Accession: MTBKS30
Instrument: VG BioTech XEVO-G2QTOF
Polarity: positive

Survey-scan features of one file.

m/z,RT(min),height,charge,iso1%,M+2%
233.092,3.65,1.4e2,-,-,-
959.202,3.65,1.2e2,-,-,-
443.295,3.65,3.6e2,-,-,-
494.592,3.65,2.6e2,-,-,-
534.679,3.65,2.0e2,-,-,-
127.074,3.65,1.4e2,-,-,-
935.267,3.66,2.0e2,1,60,-
852.294,3.66,1.3e2,-,-,-
158.002,3.66,1.3e2,-,-,-
444.601,3.66,2.8e2,-,-,-
493.594,3.66,2.5e2,-,-,-
444.293,3.66,1.2e2,-,-,-
494.081,3.67,1.9e2,-,-,-
834.286,3.67,1.2e2,-,-,-
986.165,3.67,1.2e2,-,-,-
495.090,3.67,1.2e2,2,70,-
210.152,3.67,2.3e2,-,-,-
444.094,3.67,1.8e2,-,-,-
960.188,3.67,1.3e2,-,-,-
571.681,3.67,1.2e2,-,-,-
144.084,3.67,1.2e2,-,-,-
914.234,3.68,1.1e2,-,-,-
485.587,3.69,1.9e2,-,-,-
141.092,3.69,1.2e2,-,-,-
370.121,3.70,3.4e2,-,-,-
128.107,3.70,1.9e2,-,-,-
534.620,3.70,1.3e2,-,-,-
130.961,3.70,1.3e2,-,-,-
182.982,3.70,1.3e2,-,-,-
169.970,3.70,1.1e2,-,-,-
130.966,3.71,2.5e2,-,-,-
178.055,3.71,2.1e2,-,-,-
219.155,3.71,1.8e2,-,-,-
563.181,3.71,1.6e2,-,-,-
207.137,3.71,1.4e2,-,-,-
219.146,3.71,2.2e2,-,-,-
936.239,3.71,1.3e2,-,-,-
159.964,3.71,1.1e2,-,-,-
130.050,3.71,1.1e2,-,-,-
506.103,3.73,2.4e2,-,-,-
